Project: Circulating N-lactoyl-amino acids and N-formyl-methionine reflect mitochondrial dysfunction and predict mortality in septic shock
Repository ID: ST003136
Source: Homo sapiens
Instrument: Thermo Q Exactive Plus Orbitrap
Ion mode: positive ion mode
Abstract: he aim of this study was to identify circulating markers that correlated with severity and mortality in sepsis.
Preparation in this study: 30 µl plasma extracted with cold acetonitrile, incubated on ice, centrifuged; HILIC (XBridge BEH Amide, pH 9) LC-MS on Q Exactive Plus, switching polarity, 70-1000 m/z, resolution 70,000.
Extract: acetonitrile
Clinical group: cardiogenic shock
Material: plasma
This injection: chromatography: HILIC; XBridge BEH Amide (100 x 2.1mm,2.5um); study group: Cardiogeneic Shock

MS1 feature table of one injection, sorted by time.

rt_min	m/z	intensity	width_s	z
5.44	618.770	5.4e5	7	-
5.44	176.867	5.3e5	15	-
5.44	570.762	4.8e5	8	-
5.44	332.817	4.6e5	10	-
5.44	136.932	4.4e5	14	-
5.44	670.735	4.2e5	7	-
5.44	610.851	4.2e5	7	-
5.44	428.795	3.9e5	9	-
5.44	320.876	3.2e5	9	-
5.44	356.855	3.2e5	7	-
5.44	572.760	3.1e5	9	-
5.44	390.858	2.7e5	8	-
5.44	784.705	2.6e5	5	-
5.44	514.832	2.2e5	9	-
5.44	624.748	2.1e5	10	-
5.44	236.903	2.1e5	13	-
5.44	114.893	2.1e5	15	-
5.44	514.872	2.1e5	8	-
5.44	708.826	2.0e5	6	-
5.44	454.832	2.0e5	7	-
5.44	612.809	2.0e5	7	-
5.44	430.794	1.9e5	10	-
5.44	756.681	1.9e5	5	-
5.44	619.765	1.8e5	6	-
5.44	332.861	1.8e5	7	-
5.44	414.762	1.7e5	8	-
5.44	308.849	1.7e5	9	-
5.44	434.849	1.7e5	12	-
5.44	650.786	1.6e5	7	-
5.44	310.847	1.4e5	8	-
5.44	854.655	1.3e5	5	-
5.44	612.850	1.2e5	6	-
5.44	121.916	1.2e5	13	-
5.44	123.920	1.1e5	14	-
5.44	276.907	1.1e5	6	-
5.44	164.935	1.1e5	7	-
5.44	150.919	1.1e5	9	-
5.44	710.825	1.1e5	5	-
5.44	338.850	9.8e4	8	-
5.44	259.958	9.4e4	6	-
5.44	358.853	9.3e4	6	-
5.44	176.797	8.9e4	15	-
5.44	212.956	8.6e4	7	-
5.46	584.814	8.1e5	8	-
5.46	960.691	7.4e5	7	1
5.46	920.756	5.8e5	7	-
5.46	376.825	5.7e5	8	-
5.46	77.927	5.3e5	14	-
5.46	532.806	4.8e5	9	-
5.46	766.713	4.7e5	10	1
5.46	687.726	4.0e5	6	1
5.46	814.725	4.0e5	5	1
5.46	376.806	3.7e5	9	-
5.46	686.727	3.4e5	5	-
5.46	696.778	3.4e5	6	-
5.46	416.895	3.2e5	8	-
5.46	706.695	2.7e5	7	1
5.46	98.926	2.5e5	16	-
5.46	883.680	2.3e5	5	1
5.46	589.745	2.2e5	6	-
5.46	833.692	2.1e5	5	-
5.46	526.772	2.1e5	7	-
5.46	86.909	2.0e5	16	-
5.46	588.751	1.8e5	6	-
5.46	315.879	1.7e5	9	-
5.46	137.819	1.6e5	12	-
5.46	670.716	1.6e5	15	-
5.46	136.070	1.6e5	13	-
5.46	913.700	1.5e5	5	-
5.46	813.725	1.5e5	5	-
5.46	668.259	1.5e5	5	-
5.46	722.726	1.4e5	8	-
5.46	276.868	1.3e5	6	-
5.46	766.233	1.3e5	5	-
5.46	634.760	1.2e5	6	-
5.46	952.637	1.2e5	5	-
5.46	667.262	1.2e5	6	-
5.46	476.763	1.1e5	7	-
5.46	710.786	1.1e5	6	-
5.46	536.784	7.1e4	6	-
5.48	138.919	9.4e5	17	-
5.48	194.905	6.9e5	13	-
5.48	388.860	6.6e5	8	-
5.48	716.746	6.6e5	7	1
5.48	220.901	6.5e5	10	-
5.48	728.801	4.8e5	7	-
5.48	736.715	4.8e5	5	-
5.48	586.812	4.5e5	9	-
5.48	804.671	4.2e5	10	1
5.48	785.702	4.1e5	6	1
5.48	608.717	4.0e5	7	1
5.48	432.851	3.8e5	10	-
5.48	668.735	3.8e5	10	-
5.48	922.754	3.8e5	7	-
5.48	214.084	3.7e5	5	-
5.48	670.758	3.6e5	8	-
5.48	715.748	3.6e5	5	-
5.48	834.690	3.2e5	6	2
5.48	109.917	3.2e5	12	-
5.48	617.771	3.1e5	6	-
